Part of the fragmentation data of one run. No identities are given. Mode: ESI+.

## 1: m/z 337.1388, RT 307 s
-----
123.059 | 20
134.069 | 18
149.092 | 18
151.111 | 19
152.118 | 19
191.077 | 20
209.078 | 18
234.135 | 22
247.122 | 21
267.128 | 21
293.126 | 23
310.155 | 21
314.212 | 19
335.221 | 100
-----

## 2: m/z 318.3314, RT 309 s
-----
105.030 | 13
111.080 | 8
149.059 | 14
150.062 | 13
169.142 | 8
270.283 | 24
282.277 | 42
283.281 | 24
298.054 | 8
300.289 | 100
301.294 | 34
314.293 | 8
316.097 | 9
316.320 | 84
-----

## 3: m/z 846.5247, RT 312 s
-----
107.085 | 6
119.085 | 37
120.089 | 6
135.080 | 21
281.139 | 9
415.212 | 100
416.216 | 32
417.216 | 5
432.239 | 33
433.240 | 9
434.184 | 6
434.239 | 3
437.194 | 50
438.203 | 4
-----

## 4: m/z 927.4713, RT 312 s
-----
196.120 | 42
221.133 | 37
403.223 | 35
437.195 | 88
447.213 | 35
511.340 | 72
627.264 | 49
628.271 | 41
655.452 | 37
923.006 | 100
924.022 | 56
924.445 | 41
925.093 | 34
925.368 | 52
-----

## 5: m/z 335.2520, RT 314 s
-----
106.040 | 41
150.062 | 29
179.100 | 31
181.091 | 40
191.022 | 31
196.101 | 29
209.111 | 32
238.107 | 29
247.069 | 39
266.138 | 32
275.199 | 43
279.095 | 31
319.235 | 32
333.205 | 100
-----

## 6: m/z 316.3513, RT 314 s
-----
105.032 | 24
106.042 | 7
106.087 | 11
121.106 | 7
149.060 | 100
150.062 | 9
181.159 | 8
185.121 | 8
213.047 | 8
268.260 | 8
279.235 | 11
281.208 | 10
281.248 | 9
288.085 | 8
-----

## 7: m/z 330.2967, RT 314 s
-----
105.033 | 37
139.113 | 11
149.059 | 100
155.108 | 12
167.105 | 11
175.152 | 10
193.120 | 13
195.137 | 9
277.217 | 18
278.223 | 13
279.224 | 11
295.225 | 20
296.229 | 9
311.213 | 10
-----

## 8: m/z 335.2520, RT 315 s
-----
106.031 | 48
121.058 | 59
123.114 | 52
137.098 | 54
141.093 | 57
147.120 | 93
148.997 | 57
149.058 | 100
163.112 | 52
192.098 | 52
194.070 | 50
251.133 | 50
295.048 | 54
333.211 | 91
-----

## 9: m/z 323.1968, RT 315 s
-----
125.099 | 4
141.073 | 4
145.068 | 6
147.081 | 8
176.083 | 6
185.094 | 6
193.089 | 5
195.073 | 4
259.174 | 10
279.237 | 4
308.144 | 5
308.292 | 14
321.109 | 100
321.204 | 64
-----

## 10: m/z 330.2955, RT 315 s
-----
105.032 | 28
105.070 | 8
109.101 | 8
121.101 | 9
135.116 | 9
139.110 | 14
149.061 | 100
153.103 | 9
177.122 | 10
239.163 | 11
241.198 | 9
251.199 | 8
277.217 | 31
279.230 | 12
-----

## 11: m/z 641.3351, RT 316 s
-----
107.084 | 31
129.068 | 30
143.085 | 59
157.098 | 38
171.076 | 30
199.149 | 100
288.257 | 39
321.210 | 41
341.171 | 40
346.249 | 30
487.297 | 31
562.277 | 39
571.200 | 47
639.265 | 34
-----

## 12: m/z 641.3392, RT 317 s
-----
105.072 | 31
107.087 | 25
117.070 | 55
119.086 | 26
129.070 | 39
131.083 | 33
143.084 | 28
157.099 | 44
191.143 | 31
199.146 | 100
200.148 | 27
581.257 | 30
591.352 | 28
639.249 | 27
-----

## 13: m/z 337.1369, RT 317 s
-----
91.054 | 5
107.052 | 6
119.036 | 6
133.061 | 7
191.146 | 5
203.155 | 6
222.189 | 6
245.054 | 6
251.164 | 7
275.108 | 5
302.226 | 6
317.261 | 6
334.172 | 6
335.219 | 100
-----

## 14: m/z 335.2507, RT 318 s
-----
149.055 | 73
149.095 | 36
150.065 | 100
151.043 | 39
176.146 | 37
183.103 | 42
191.085 | 36
197.079 | 42
211.104 | 39
235.140 | 37
244.084 | 42
247.156 | 39
319.159 | 39
333.201 | 51
-----

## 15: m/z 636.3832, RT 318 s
-----
105.069 | 21
129.067 | 24
143.086 | 17
169.095 | 17
199.148 | 35
200.154 | 16
259.168 | 54
319.190 | 44
320.189 | 20
335.216 | 19
397.213 | 17
559.274 | 100
560.280 | 35
634.414 | 16
-----

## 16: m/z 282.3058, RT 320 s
-----
91.053 | 28
109.101 | 37
111.078 | 26
135.119 | 27
136.124 | 28
141.131 | 29
181.161 | 27
182.082 | 28
245.219 | 30
252.268 | 87
264.269 | 100
265.278 | 30
266.264 | 29
277.082 | 27
-----

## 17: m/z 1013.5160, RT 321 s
-----
131.085 | 63
141.069 | 61
151.075 | 56
195.118 | 61
217.101 | 68
219.118 | 95
221.144 | 68
235.152 | 75
273.160 | 68
331.203 | 95
391.229 | 75
533.249 | 100
773.364 | 59
1009.460 | 66
-----

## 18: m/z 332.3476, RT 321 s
-----
105.034 | 16
106.037 | 5
113.094 | 5
149.060 | 100
150.063 | 14
155.106 | 5
195.140 | 5
229.076 | 4
262.224 | 3
277.221 | 4
278.223 | 3
279.244 | 4
292.149 | 3
314.303 | 4
-----

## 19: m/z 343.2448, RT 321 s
-----
105.033 | 72
106.036 | 15
155.105 | 18
163.075 | 100
209.114 | 18
249.186 | 17
254.144 | 11
289.179 | 18
297.206 | 17
307.229 | 19
308.295 | 18
309.206 | 15
325.203 | 51
326.205 | 16
-----

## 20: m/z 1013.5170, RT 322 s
-----
119.087 | 47
165.076 | 52
183.114 | 48
205.099 | 44
219.112 | 58
233.147 | 45
266.168 | 42
329.171 | 48
471.248 | 42
653.290 | 100
714.325 | 41
773.329 | 73
833.358 | 44
1010.445 | 49
-----

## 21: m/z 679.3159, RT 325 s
-----
131.082 | 7
247.081 | 5
306.221 | 5
335.223 | 6
337.105 | 61
338.104 | 13
351.123 | 7
364.254 | 5
365.135 | 100
365.237 | 9
366.141 | 28
367.144 | 7
676.299 | 6
677.389 | 9
-----

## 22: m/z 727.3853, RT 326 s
-----
105.031 | 67
121.099 | 40
140.919 | 44
145.103 | 45
155.085 | 55
169.101 | 49
225.160 | 100
226.163 | 40
338.113 | 53
367.203 | 56
391.192 | 48
415.237 | 62
416.060 | 71
667.285 | 71
-----

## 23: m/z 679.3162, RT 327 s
-----
191.143 | 4
227.106 | 4
333.021 | 5
337.104 | 58
338.110 | 10
365.135 | 100
365.225 | 5
366.138 | 21
367.134 | 4
367.207 | 6
446.198 | 4
659.454 | 4
677.377 | 7
677.449 | 5
-----

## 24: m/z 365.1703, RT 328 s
-----
163.076 | 61
183.136 | 61
199.131 | 66
209.124 | 59
214.128 | 59
247.172 | 59
248.173 | 59
249.120 | 59
253.150 | 76
259.165 | 59
340.053 | 61
345.234 | 100
354.657 | 66
363.214 | 71
-----

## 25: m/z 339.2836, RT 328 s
-----
163.075 | 4
337.105 | 100
337.234 | 4
-----

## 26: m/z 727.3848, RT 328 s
-----
93.070 | 100
119.086 | 77
128.063 | 48
129.073 | 52
143.087 | 51
157.098 | 54
159.116 | 45
169.102 | 65
211.147 | 65
225.162 | 87
448.868 | 48
487.220 | 51
647.310 | 77
689.431 | 48
-----

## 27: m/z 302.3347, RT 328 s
-----
107.074 | 6
109.100 | 7
179.015 | 6
201.137 | 6
226.178 | 6
241.276 | 7
243.140 | 6
254.282 | 14
265.219 | 6
266.287 | 9
267.186 | 9
284.294 | 100
285.298 | 41
286.297 | 6
-----

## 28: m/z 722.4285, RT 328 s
-----
131.083 | 20
155.085 | 22
169.100 | 23
171.115 | 18
183.115 | 24
225.165 | 33
285.188 | 30
286.188 | 17
345.207 | 31
346.206 | 28
405.225 | 55
645.313 | 100
646.315 | 27
647.311 | 24
-----

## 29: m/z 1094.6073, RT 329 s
-----
107.080 | 66
155.090 | 57
165.069 | 72
167.085 | 58
169.103 | 63
181.102 | 64
183.120 | 73
207.111 | 58
217.126 | 58
223.148 | 58
417.227 | 58
537.291 | 81
859.363 | 100
1017.445 | 61
-----

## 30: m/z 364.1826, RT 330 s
-----
100.082 | 48
105.034 | 52
121.104 | 50
127.070 | 46
134.062 | 46
145.099 | 48
179.071 | 50
232.081 | 48
235.073 | 48
323.112 | 77
341.130 | 100
343.840 | 52
348.212 | 48
359.133 | 98
-----

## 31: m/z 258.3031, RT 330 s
-----
91.057 | 34
95.085 | 34
103.053 | 33
105.034 | 48
109.100 | 42
117.072 | 34
118.036 | 33
141.056 | 45
143.109 | 36
163.073 | 93
207.141 | 34
240.234 | 85
240.268 | 100
247.191 | 34
-----

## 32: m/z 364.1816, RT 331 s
-----
91.046 | 25
180.014 | 25
190.950 | 26
196.973 | 23
202.167 | 26
203.129 | 28
229.214 | 25
308.151 | 24
323.121 | 63
341.130 | 100
348.246 | 32
359.143 | 32
361.240 | 27
362.231 | 25
-----

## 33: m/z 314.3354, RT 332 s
-----
105.032 | 39
106.042 | 4
111.121 | 5
149.059 | 100
150.064 | 13
187.039 | 4
189.076 | 4
224.104 | 5
247.973 | 4
250.226 | 5
277.213 | 9
295.226 | 7
296.295 | 15
297.297 | 6
-----

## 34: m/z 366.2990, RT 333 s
-----
106.064 | 41
146.070 | 34
149.104 | 34
155.082 | 36
173.134 | 33
177.160 | 33
248.164 | 37
267.164 | 41
268.152 | 33
288.162 | 33
325.201 | 34
341.135 | 83
348.251 | 100
349.248 | 67
-----

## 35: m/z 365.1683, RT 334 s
-----
163.142 | 51
165.074 | 58
165.094 | 100
189.084 | 51
209.111 | 56
231.136 | 89
252.139 | 51
265.199 | 60
267.157 | 98
273.190 | 53
341.130 | 84
348.250 | 69
350.204 | 51
363.143 | 51
-----

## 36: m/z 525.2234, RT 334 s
-----
127.112 | 59
129.073 | 54
132.088 | 52
184.087 | 57
213.107 | 54
281.244 | 57
293.108 | 54
430.256 | 57
489.286 | 57
489.313 | 54
489.347 | 83
507.366 | 63
523.326 | 100
523.438 | 63
-----

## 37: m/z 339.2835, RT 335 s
-----
107.016 | 4
145.096 | 4
163.079 | 4
171.115 | 4
203.186 | 4
242.177 | 4
251.104 | 4
251.129 | 4
279.190 | 6
307.230 | 4
323.085 | 4
337.057 | 4
337.104 | 100
337.231 | 9
-----

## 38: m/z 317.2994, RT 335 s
-----
99.082 | 6
105.033 | 31
139.149 | 7
141.132 | 6
149.060 | 100
150.062 | 19
163.147 | 6
175.149 | 6
179.184 | 6
187.872 | 6
227.106 | 6
245.224 | 10
279.236 | 8
297.299 | 8
-----

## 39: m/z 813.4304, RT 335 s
-----
95.088 | 39
119.087 | 57
129.067 | 53
131.086 | 49
133.097 | 50
159.116 | 57
165.091 | 65
171.119 | 51
195.117 | 57
223.149 | 45
251.180 | 78
453.224 | 100
511.030 | 41
513.246 | 53
-----

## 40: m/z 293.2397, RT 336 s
-----
107.074 | 22
117.072 | 21
129.066 | 23
131.084 | 21
135.112 | 22
151.111 | 37
155.072 | 22
163.111 | 30
177.124 | 40
223.133 | 72
224.136 | 32
275.200 | 100
277.214 | 23
278.218 | 31
-----

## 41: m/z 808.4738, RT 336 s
-----
129.071 | 22
143.087 | 27
167.081 | 30
173.133 | 25
181.103 | 22
251.178 | 32
252.187 | 32
311.198 | 26
371.221 | 22
393.204 | 26
431.240 | 46
731.348 | 100
732.351 | 76
733.348 | 32
-----

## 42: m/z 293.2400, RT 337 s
-----
141.090 | 19
149.096 | 17
151.111 | 100
152.115 | 11
177.127 | 23
191.141 | 11
192.139 | 13
219.143 | 9
247.203 | 16
257.194 | 11
275.201 | 22
276.203 | 12
277.214 | 11
291.194 | 17
-----

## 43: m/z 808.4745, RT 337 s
-----
105.069 | 14
107.087 | 17
117.071 | 18
121.102 | 14
129.069 | 19
145.100 | 13
183.120 | 17
195.114 | 15
311.204 | 31
372.223 | 15
431.241 | 27
491.257 | 34
731.347 | 100
732.348 | 33
-----

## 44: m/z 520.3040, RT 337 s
-----
105.034 | 42
106.038 | 12
117.091 | 15
163.075 | 100
193.099 | 10
207.063 | 10
221.116 | 50
242.118 | 10
265.103 | 15
369.129 | 12
427.177 | 11
501.316 | 10
503.227 | 16
517.310 | 14
-----

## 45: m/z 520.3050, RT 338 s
-----
105.033 | 49
117.091 | 24
163.074 | 100
164.077 | 17
207.067 | 13
221.122 | 19
233.077 | 11
265.107 | 10
269.182 | 7
323.152 | 11
324.148 | 9
369.140 | 10
407.221 | 8
518.331 | 9
-----

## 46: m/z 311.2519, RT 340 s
-----
97.032 | 9
118.849 | 9
156.144 | 9
192.141 | 8
193.121 | 12
211.131 | 12
265.901 | 9
275.195 | 13
289.284 | 8
291.200 | 8
292.230 | 9
293.211 | 100
294.210 | 32
309.136 | 12
-----

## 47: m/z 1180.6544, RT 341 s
-----
383.207 | 44
383.240 | 38
443.260 | 62
563.297 | 62
564.300 | 40
623.328 | 58
683.351 | 96
684.337 | 64
743.357 | 100
744.364 | 70
803.379 | 38
924.435 | 48
925.433 | 42
1043.469 | 69
-----

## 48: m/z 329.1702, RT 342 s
-----
105.035 | 28
117.070 | 6
119.047 | 19
120.071 | 8
149.059 | 100
150.062 | 11
163.074 | 17
164.038 | 7
197.116 | 7
211.141 | 7
212.133 | 7
293.205 | 13
308.131 | 8
309.226 | 7
-----

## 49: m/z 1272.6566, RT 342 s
-----
649.335 | 38
911.408 | 48
912.427 | 44
971.430 | 53
1031.433 | 64
1091.464 | 60
1092.475 | 38
1151.505 | 100
1152.490 | 46
1153.478 | 43
1211.507 | 59
1212.520 | 55
1212.538 | 42
1213.501 | 44
-----

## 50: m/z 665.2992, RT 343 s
-----
163.074 | 5
199.136 | 5
231.160 | 5
240.105 | 6
265.214 | 6
335.225 | 6
337.104 | 83
338.104 | 15
351.119 | 100
352.122 | 26
353.121 | 7
416.380 | 5
506.281 | 8
512.294 | 5
-----

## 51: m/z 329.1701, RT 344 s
-----
105.031 | 19
115.031 | 6
141.089 | 6
149.059 | 100
153.088 | 7
156.131 | 6
163.075 | 11
164.080 | 9
264.091 | 6
268.006 | 6
275.202 | 9
276.209 | 7
290.184 | 6
329.172 | 10
-----

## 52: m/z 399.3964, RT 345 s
-----
296.294 | 100
297.297 | 22
298.300 | 3
-----

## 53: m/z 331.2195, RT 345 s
-----
98.100 | 4
105.034 | 39
134.899 | 6
141.124 | 4
149.059 | 100
150.063 | 24
151.072 | 4
151.111 | 5
156.106 | 4
173.134 | 5
187.112 | 5
252.142 | 5
273.213 | 4
297.217 | 6
-----

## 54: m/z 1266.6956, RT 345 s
-----
203.084 | 38
231.113 | 36
243.115 | 41
285.162 | 46
469.272 | 100
589.310 | 47
851.374 | 57
971.436 | 52
1031.443 | 45
1091.462 | 73
1151.457 | 73
1151.502 | 62
1211.492 | 64
1212.513 | 58
-----

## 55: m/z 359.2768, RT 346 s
-----
97.911 | 7
105.032 | 38
109.069 | 6
163.075 | 100
164.077 | 9
179.143 | 6
206.121 | 6
211.167 | 6
225.109 | 7
227.052 | 6
240.155 | 6
296.292 | 9
297.298 | 7
357.346 | 7
-----

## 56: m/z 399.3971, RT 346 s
-----
296.295 | 100
297.297 | 24
-----

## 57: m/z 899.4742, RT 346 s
-----
117.067 | 48
155.087 | 46
157.099 | 45
159.117 | 53
181.101 | 75
195.114 | 95
208.123 | 41
235.152 | 52
277.196 | 42
278.199 | 48
337.217 | 64
659.304 | 41
819.397 | 52
895.435 | 100
-----

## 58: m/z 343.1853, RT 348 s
-----
105.033 | 34
106.038 | 7
163.075 | 100
164.078 | 27
173.132 | 7
209.153 | 7
226.022 | 8
240.232 | 11
279.231 | 8
310.193 | 7
323.256 | 7
327.266 | 7
341.283 | 7
341.352 | 31
-----

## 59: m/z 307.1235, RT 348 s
-----
105.035 | 11
109.027 | 22
135.079 | 12
153.092 | 35
163.074 | 35
164.081 | 10
165.093 | 14
166.097 | 10
171.104 | 13
177.125 | 10
263.203 | 17
273.182 | 19
291.195 | 100
292.195 | 33
-----

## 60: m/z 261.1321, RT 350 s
-----
99.046 | 48
101.876 | 52
105.069 | 61
111.088 | 48
128.060 | 48
135.082 | 100
178.091 | 45
184.176 | 45
218.079 | 43
223.052 | 70
236.955 | 43
259.133 | 57
-----

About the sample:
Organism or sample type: Homo sapiens
Mass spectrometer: maXis
Study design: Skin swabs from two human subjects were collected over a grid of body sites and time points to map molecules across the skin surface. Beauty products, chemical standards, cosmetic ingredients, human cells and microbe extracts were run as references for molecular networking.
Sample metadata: material: skin swab
Study: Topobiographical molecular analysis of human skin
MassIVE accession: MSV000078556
